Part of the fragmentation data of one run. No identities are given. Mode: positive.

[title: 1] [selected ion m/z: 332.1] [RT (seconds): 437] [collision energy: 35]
Ion m/z	Int.
315.0	175
314.0	999
235.5	20
170.0	128
152.0	126
136.0	22
108.0	29
//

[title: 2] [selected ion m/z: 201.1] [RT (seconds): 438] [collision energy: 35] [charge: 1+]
Ion m/z	Int.
183.0	28
158.0	81
157.0	999
116.0	72
//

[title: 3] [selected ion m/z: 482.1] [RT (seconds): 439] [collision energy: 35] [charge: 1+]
Ion m/z	Int.
462.9	21
441.8	74
440.8	26
439.8	177
406.9	45
353.9	57
353.0	519
309.0	102
308.0	999
232.9	24
179.0	138
161.9	33
//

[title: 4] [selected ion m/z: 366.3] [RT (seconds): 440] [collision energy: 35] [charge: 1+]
Ion m/z	Int.
250.0	82
249.8	60
249.0	999
205.0	29
202.9	90
185.0	56
173.0	30
//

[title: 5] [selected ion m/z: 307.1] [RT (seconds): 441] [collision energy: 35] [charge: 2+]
Ion m/z	Int.
538.0	134
486.2	44
485.9	49
485.1	75
484.0	615
409.0	143
380.9	65
357.1	106
356.9	110
356.0	125
355.0	999
299.5	146
298.6	864
297.9	88
290.0	82
280.0	368
276.9	44
276.3	106
275.5	539
270.4	69
269.9	133
269.5	409
265.8	264
245.0	91
243.9	410
243.0	148
242.5	391
237.8	58
211.0	48
209.0	73
201.8	135
178.9	208
175.0	54
161.9	78
131.0	44
129.9	843
//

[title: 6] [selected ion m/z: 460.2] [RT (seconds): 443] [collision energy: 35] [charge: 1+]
Ion m/z	Int.
450.5	174
443.3	148
443.1	179
442.5	195
442.2	219
441.9	321
441.2	255
440.9	490
426.9	179
424.6	189
416.8	188
414.9	154
413.0	217
395.5	236
394.9	215
369.0	164
363.0	347
361.9	412
342.8	388
342.6	378
341.9	217
332.1	162
330.8	184
330.1	151
326.0	213
324.9	566
324.7	531
324.5	221
306.9	245
297.8	999
297.2	157
288.7	229
279.9	763
279.5	373
245.1	350
244.8	198
//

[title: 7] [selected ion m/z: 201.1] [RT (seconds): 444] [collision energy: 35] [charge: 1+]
Ion m/z	Int.
183.0	30
158.0	96
156.9	999
115.9	82
//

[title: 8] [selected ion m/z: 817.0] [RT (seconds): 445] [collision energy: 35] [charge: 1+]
Ion m/z	Int.
621.0	29
619.0	57
617.0	25
616.8	21
535.9	73
534.8	26
533.8	140
531.9	66
459.5	29
459.2	20
457.6	51
457.3	62
455.6	22
443.9	73
443.0	26
442.7	35
441.9	420
441.0	156
439.9	999
438.9	84
437.9	428
354.8	24
347.9	65
347.0	29
345.9	182
343.9	106
341.9	29
259.7	22
243.9	45
242.0	99
//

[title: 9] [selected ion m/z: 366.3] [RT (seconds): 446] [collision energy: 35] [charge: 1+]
Ion m/z	Int.
348.9	35
250.0	73
249.0	999
203.0	78
184.9	60
173.0	35
//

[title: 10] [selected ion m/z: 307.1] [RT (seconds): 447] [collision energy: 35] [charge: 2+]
Ion m/z	Int.
538.1	138
485.0	95
484.0	550
410.9	48
409.0	101
380.9	65
357.3	48
357.1	55
356.0	142
355.0	766
299.6	182
298.5	774
297.9	53
289.9	95
288.9	222
279.9	509
276.6	91
276.5	91
275.9	212
275.5	306
270.5	58
270.0	91
269.5	443
265.9	327
244.9	128
244.0	660
243.0	129
242.5	403
209.1	64
201.9	208
180.0	56
179.0	227
174.8	49
162.0	50
131.0	58
129.9	999
//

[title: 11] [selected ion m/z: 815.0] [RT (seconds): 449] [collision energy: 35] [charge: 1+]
Ion m/z	Int.
721.0	29
620.9	35
619.0	47
618.0	27
617.0	52
535.8	31
533.8	106
532.8	21
531.9	131
524.8	21
457.5	49
457.0	24
456.7	21
455.7	37
455.4	45
441.8	192
440.8	91
439.8	999
438.9	136
437.9	794
347.8	47
347.0	22
345.9	145
344.9	20
343.9	155
341.9	43
259.9	20
243.9	23
241.9	88
//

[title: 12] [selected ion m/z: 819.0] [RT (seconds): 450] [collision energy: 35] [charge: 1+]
Ion m/z	Int.
722.6	34
622.0	33
621.1	41
620.8	23
619.2	39
618.9	34
536.9	35
535.9	139
535.1	21
534.8	43
533.9	119
532.1	22
531.9	22
460.8	24
459.5	73
459.0	36
458.5	28
457.6	61
457.4	46
457.0	21
443.8	175
442.9	155
441.9	919
440.9	223
439.9	999
438.9	51
437.9	202
349.7	50
347.9	148
346.0	193
344.9	30
344.0	44
343.7	52
243.9	94
242.9	21
241.9	113
//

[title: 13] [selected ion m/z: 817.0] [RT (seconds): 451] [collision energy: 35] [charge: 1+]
Ion m/z	Int.
722.6	25
679.8	26
621.0	47
620.1	32
618.9	70
618.7	28
617.1	33
537.9	25
535.8	61
534.8	46
533.9	214
532.7	30
532.1	36
459.6	33
459.4	35
459.1	23
457.6	80
457.5	74
456.6	25
455.5	29
443.9	80
442.9	44
441.9	518
440.8	189
439.8	999
438.9	125
437.9	481
347.9	91
345.9	190
344.9	46
343.9	145
259.9	32
259.7	28
244.0	101
242.0	59
241.8	57
//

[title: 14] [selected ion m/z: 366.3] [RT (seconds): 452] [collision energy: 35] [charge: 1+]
Ion m/z	Int.
349.0	83
346.9	94
250.0	47
249.0	999
202.9	94
185.0	61
173.1	30
//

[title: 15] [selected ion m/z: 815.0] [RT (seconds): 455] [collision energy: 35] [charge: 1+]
Ion m/z	Int.
722.9	22
720.7	21
621.1	26
619.9	20
618.9	72
617.0	36
535.8	41
534.9	24
533.8	169
532.8	36
532.0	58
531.7	58
457.7	63
457.3	80
457.0	43
455.7	26
455.3	43
441.9	287
441.0	86
439.9	999
438.9	129
437.9	679
401.9	24
347.9	23
345.9	159
345.0	31
343.8	146
341.9	39
259.7	23
244.0	51
241.9	91
//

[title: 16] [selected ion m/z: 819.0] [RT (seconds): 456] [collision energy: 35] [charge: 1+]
Ion m/z	Int.
724.9	33
722.6	32
621.0	46
620.6	32
619.0	66
537.9	48
536.9	34
536.0	107
535.7	95
534.9	37
534.7	35
533.9	130
460.2	32
459.5	65
459.1	36
458.7	52
457.6	53
457.4	55
456.9	36
444.7	41
443.9	272
442.8	185
441.9	999
440.9	267
439.9	861
438.9	80
437.9	197
348.0	201
345.9	216
344.9	34
343.9	41
343.7	34
244.0	60
243.7	44
243.1	31
241.9	98
//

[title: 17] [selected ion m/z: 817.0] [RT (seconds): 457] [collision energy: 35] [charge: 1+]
Ion m/z	Int.
720.8	23
620.0	37
619.0	74
618.5	24
617.1	24
616.9	21
536.0	36
535.8	76
534.9	53
533.9	129
531.8	60
459.5	35
457.6	83
457.1	34
456.5	21
455.8	24
455.6	20
455.3	41
443.9	37
442.9	61
441.9	512
440.9	241
439.8	999
439.0	82
437.8	524
347.9	86
346.9	26
346.6	20
345.8	214
344.9	25
343.9	133
341.8	29
243.9	39
242.0	109
//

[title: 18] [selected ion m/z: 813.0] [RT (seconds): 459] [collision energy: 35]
Ion m/z	Int.
802.8	283
802.2	65
794.7	47
794.2	98
794.0	53
789.3	83
788.8	177
738.6	68
738.2	102
737.9	202
737.2	870
736.7	124
736.4	146
723.3	96
681.3	162
680.8	349
680.4	192
680.1	93
619.0	62
617.1	64
616.9	50
533.8	71
531.7	137
457.7	76
455.6	74
455.4	74
455.1	48
439.9	641
438.9	99
437.9	999
345.9	117
343.9	183
341.7	57
307.9	57
244.1	46
242.0	113
//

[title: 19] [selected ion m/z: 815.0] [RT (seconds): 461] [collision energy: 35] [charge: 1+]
Ion m/z	Int.
620.2	29
619.0	65
617.0	50
536.0	25
535.8	23
534.9	20
534.0	112
533.7	87
532.9	24
531.9	85
457.5	66
455.9	28
455.6	40
455.3	29
441.9	217
440.9	115
439.8	999
438.9	125
437.9	761
347.9	47
345.8	134
343.9	165
341.9	50
244.0	48
242.0	81
//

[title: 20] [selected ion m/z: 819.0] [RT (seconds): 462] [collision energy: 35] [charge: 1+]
Ion m/z	Int.
786.9	28
722.7	27
622.1	29
621.0	42
620.7	31
619.1	45
619.0	48
618.8	39
537.8	29
536.8	37
535.8	117
534.8	41
533.9	132
533.5	35
532.0	48
459.6	81
459.3	37
457.6	50
457.4	46
457.1	49
443.8	261
442.8	167
441.9	999
440.9	210
439.9	982
439.0	37
438.8	49
437.9	221
349.8	30
348.9	31
347.8	163
345.9	172
344.0	42
343.8	57
244.0	79
242.0	94
//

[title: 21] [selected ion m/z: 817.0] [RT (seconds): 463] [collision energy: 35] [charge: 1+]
Ion m/z	Int.
722.8	21
720.9	22
621.1	34
619.9	21
619.0	72
617.1	47
535.8	48
534.9	28
534.7	26
533.9	151
532.9	21
532.0	41
531.7	25
459.7	25
459.2	21
458.6	22
457.5	73
455.7	34
455.4	29
443.9	47
442.9	34
441.9	431
440.9	150
439.9	999
438.9	121
437.9	449
348.9	21
347.8	73
346.9	22
345.9	153
345.7	173
343.9	107
341.9	27
259.8	22
244.0	63
241.9	108
//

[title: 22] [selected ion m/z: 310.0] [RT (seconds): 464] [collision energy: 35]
Ion m/z	Int.
300.0	45
292.9	27
290.9	62
282.9	94
281.9	999
280.9	123
279.9	33
268.8	60
267.9	593
266.9	63
247.0	160
246.0	622
245.0	176
244.0	324
239.9	38
234.0	37
233.6	28
224.9	43
213.9	57
213.1	79
211.0	47
210.8	36
210.1	31
209.9	40
208.9	82
207.9	68
203.9	234
202.9	44
201.9	130
181.9	38
180.9	48
180.0	93
178.9	80
176.9	117
174.9	42
161.9	29
//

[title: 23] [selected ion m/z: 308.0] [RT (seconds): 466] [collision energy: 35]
Ion m/z	Int.
298.9	76
298.5	252
297.9	62
291.0	60
289.9	104
288.9	417
281.1	75
280.9	79
280.0	709
276.5	29
276.0	57
275.5	117
270.6	34
270.1	48
269.5	51
266.8	40
265.9	508
260.9	24
245.0	241
243.9	696
243.0	26
242.5	89
237.8	29
232.9	148
212.9	36
211.9	48
209.0	108
207.9	59
201.9	260
180.0	79
179.8	73
179.0	999
174.9	113
161.9	235
129.9	225
115.9	25
//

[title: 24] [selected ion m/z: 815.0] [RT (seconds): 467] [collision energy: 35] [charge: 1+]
Ion m/z	Int.
804.3	29
738.9	23
722.7	24
716.7	22
680.8	21
620.9	36
619.0	68
617.9	21
617.1	30
616.9	49
536.0	36
535.7	27
534.7	22
533.9	132
531.9	118
457.5	61
456.9	24
456.6	26
455.7	47
455.5	56
441.9	279
440.9	116
439.9	999
438.9	155
437.9	966
347.8	27
346.8	21
345.9	174
344.8	28
343.9	177
341.9	38
244.0	44
242.0	98
//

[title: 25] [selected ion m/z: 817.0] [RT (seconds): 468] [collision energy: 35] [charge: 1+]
Ion m/z	Int.
620.9	46
618.9	67
535.9	58
534.9	28
533.9	109
531.8	60
457.5	61
457.1	38
455.4	33
443.8	42
442.9	29
442.7	22
441.9	375
440.9	150
439.9	999
438.9	67
437.9	404
347.9	70
345.9	151
343.9	103
341.9	34
243.9	43
242.0	70
//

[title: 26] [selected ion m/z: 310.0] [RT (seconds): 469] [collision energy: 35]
Ion m/z	Int.
300.3	40
292.9	40
290.9	41
283.0	131
282.0	999
281.0	86
268.9	58
267.8	537
266.9	77
246.9	157
245.9	589
245.0	220
244.0	350
233.9	43
224.8	34
214.0	72
213.3	32
213.0	117
212.6	32
211.1	44
210.9	47
210.0	32
209.1	68
208.0	69
203.9	214
202.9	45
201.8	89
181.9	34
181.0	73
180.8	89
179.9	149
179.0	119
176.9	102
174.9	67
163.9	31
163.0	41
//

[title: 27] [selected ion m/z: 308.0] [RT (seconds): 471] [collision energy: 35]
Ion m/z	Int.
299.0	60
298.5	234
291.1	30
291.0	46
290.2	64
290.0	81
288.9	199
280.9	67
280.0	566
276.1	36
275.6	38
269.5	69
267.0	37
266.8	33
265.9	425
245.0	159
244.0	697
242.4	29
239.9	36
237.9	25
233.0	139
215.9	30
212.9	86
209.2	36
208.9	70
207.9	49
201.9	231
180.0	101
179.0	999
175.2	30
174.8	72
162.9	24
162.0	301
143.9	37
130.0	172
115.8	24
//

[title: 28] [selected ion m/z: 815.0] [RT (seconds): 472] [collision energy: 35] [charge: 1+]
Ion m/z	Int.
796.6	25
795.7	24
790.8	24
715.1	32
679.9	26
620.8	27
619.0	53
618.7	26
616.9	70
549.6	23
535.9	59
534.9	36
534.1	123
533.8	141
531.9	135
457.7	75
457.5	77
457.2	53
456.6	38
455.7	49
455.5	38
454.9	24
441.9	303
440.8	110
439.9	969
438.9	208
437.9	999
348.0	26
347.8	35
345.9	211
343.9	187
309.9	28
259.9	27
244.1	42
243.9	54
241.9	103
//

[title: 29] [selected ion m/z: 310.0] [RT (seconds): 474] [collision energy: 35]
Ion m/z	Int.
301.1	56
290.9	50
282.9	129
281.9	999
280.9	106
268.8	82
267.8	596
266.9	76
266.7	53
265.8	34
246.9	185
245.9	671
245.1	145
244.9	138
244.0	255
239.9	32
233.9	45
217.9	50
214.6	34
214.0	153
213.0	104
211.0	61
210.0	56
209.8	42
209.0	104
208.0	66
203.9	229
203.0	42
201.8	154
180.9	147
180.0	185
178.9	187
176.9	129
174.9	51
163.0	42
162.9	43
//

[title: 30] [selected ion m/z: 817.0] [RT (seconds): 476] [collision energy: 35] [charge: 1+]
Ion m/z	Int.
786.3	31
736.1	35
721.0	26
620.9	26
619.7	23
619.0	85
551.8	23
535.9	62
535.5	26
534.8	32
533.9	165
531.9	73
459.8	26
459.5	33
459.3	27
458.5	26
457.7	51
457.4	65
457.0	23
456.7	25
455.4	39
443.9	55
442.8	55
441.9	555
440.9	175
439.9	999
438.9	67
437.9	450
403.8	25
347.9	93
345.9	205
343.8	108
342.0	22
259.8	24
244.0	65
241.9	76
//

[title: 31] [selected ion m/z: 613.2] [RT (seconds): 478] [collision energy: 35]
Ion m/z	Int.
596.1	58
595.8	50
595.1	235
579.3	84
579.0	71
548.9	29
538.1	52
515.0	32
485.0	159
484.0	999
478.9	28
466.0	75
451.2	53
450.1	326
449.1	164
448.2	53
438.1	48
437.3	30
437.0	44
418.8	41
409.2	35
408.9	31
400.3	29
399.3	215
399.1	174
398.2	214
397.1	101
370.2	28
368.1	36
367.2	30
366.0	29
357.0	34
356.1	122
355.9	118
355.0	846
195.9	41
//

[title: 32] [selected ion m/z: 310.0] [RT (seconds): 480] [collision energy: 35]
Ion m/z	Int.
300.0	48
292.1	42
282.9	98
282.7	105
281.9	999
281.0	141
268.9	35
267.8	618
266.9	67
246.9	144
245.9	643
244.9	210
243.9	340
239.9	45
234.0	61
224.8	32
215.0	41
214.0	274
213.0	122
211.8	51
211.0	41
210.1	45
209.8	33
209.0	75
207.9	32
203.8	226
201.9	136
180.9	134
180.0	254
179.0	210
176.9	106
174.8	51
164.0	37
162.8	58
162.0	33
161.8	31
//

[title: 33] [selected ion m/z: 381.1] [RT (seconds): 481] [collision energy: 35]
Ion m/z	Int.
363.0	51
337.9	33
335.9	40
313.8	68
312.9	95
311.9	776
219.9	86
219.0	999
201.9	61
//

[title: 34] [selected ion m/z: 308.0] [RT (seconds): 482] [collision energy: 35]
Ion m/z	Int.
299.1	33
298.5	93
291.2	27
291.0	28
290.1	72
288.9	111
280.9	47
279.9	368
276.2	28
275.6	27
275.5	34
269.5	37
266.9	22
265.9	220
245.0	116
244.0	328
242.5	31
233.0	159
212.9	31
209.0	44
207.9	42
201.9	126
179.9	93
178.9	999
174.9	56
163.0	29
161.9	311
143.9	39
130.0	85
129.8	91
//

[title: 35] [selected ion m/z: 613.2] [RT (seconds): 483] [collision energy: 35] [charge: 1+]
Ion m/z	Int.
596.3	51
596.0	56
595.0	222
594.0	28
580.2	25
579.2	94
548.8	24
538.0	48
485.0	164
484.1	999
479.8	30
478.9	49
466.0	42
451.0	51
450.1	320
449.2	172
449.0	173
448.1	39
438.1	33
437.2	25
436.3	30
419.0	36
418.7	27
408.9	31
400.2	30
399.2	247
398.2	190
397.2	91
369.2	41
367.3	24
366.3	43
356.1	72
355.8	79
355.0	828
195.9	28
195.0	47
//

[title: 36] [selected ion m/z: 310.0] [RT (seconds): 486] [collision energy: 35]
Ion m/z	Int.
290.9	56
283.0	127
281.9	999
280.9	127
268.8	96
267.8	654
266.8	87
247.1	150
246.9	144
245.9	798
245.0	232
244.0	416
239.9	62
235.0	50
234.1	48
233.8	54
232.9	38
224.8	41
214.9	49
213.9	502
212.9	163
210.1	73
209.0	104
208.0	45
207.8	48
203.9	225
203.7	224
202.9	58
201.9	153
180.9	225
179.9	319
178.9	254
176.9	110
163.9	46
162.9	77
161.8	62
//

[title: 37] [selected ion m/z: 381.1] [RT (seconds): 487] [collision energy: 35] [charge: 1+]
Ion m/z	Int.
362.9	57
337.9	49
335.8	38
313.9	121
312.9	102
311.9	720
220.0	87
219.0	999
201.9	82
//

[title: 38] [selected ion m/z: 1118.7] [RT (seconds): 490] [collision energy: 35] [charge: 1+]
Ion m/z	Int.
1101.5	999
1101.2	390
1100.7	118
1098.4	102
1080.2	113
1067.4	114
1067.2	134
1066.1	98
1058.8	97
1022.9	141
1020.6	130
1020.2	136
1019.6	92
1018.7	75
1017.8	146
1012.2	168
1008.9	164
995.8	84
988.8	155
984.9	99
971.5	63
960.7	109
943.8	92
927.2	215
926.9	73
926.6	93
918.9	82
908.4	66
903.4	74
895.7	108
879.5	137
797.9	95
776.9	112
775.5	170
665.4	76
483.9	76
//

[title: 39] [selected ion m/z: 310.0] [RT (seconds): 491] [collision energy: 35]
Ion m/z	Int.
299.8	33
291.0	80
282.9	119
281.9	999
280.9	158
268.9	65
267.8	565
266.8	73
246.9	197
246.0	676
245.0	220
244.0	259
239.8	31
235.0	55
234.0	90
214.0	135
213.0	88
211.0	77
209.9	43
209.0	72
208.8	68
208.0	44
203.9	226
202.9	57
202.0	95
182.0	48
180.9	241
180.0	294
178.9	236
176.9	109
174.9	42
163.9	44
162.9	109
162.0	74
145.9	46
144.8	32
//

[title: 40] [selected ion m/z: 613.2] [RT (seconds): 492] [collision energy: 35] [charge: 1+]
Ion m/z	Int.
596.0	78
595.0	162
594.0	23
579.2	95
578.7	27
548.4	33
508.8	26
485.2	109
485.0	127
484.0	999
479.0	25
466.0	48
451.4	32
451.1	59
450.1	360
449.2	135
448.3	32
448.1	31
438.0	46
437.1	37
409.0	42
400.3	23
400.1	24
399.2	240
398.2	155
397.3	85
397.1	81
370.0	27
367.1	44
366.2	37
365.0	26
356.0	111
355.0	758
196.1	25
196.0	29
195.0	31
//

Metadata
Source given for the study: Lotus japonicus
Instrument: LTQ-FT (Thermo Fisher Scientific)
Run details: ecotype: MG-20; organism: Lotus japonicus; tissue: stem
Dataset: Metabolic profiling of flavonoids in Lotus japonicus
Repository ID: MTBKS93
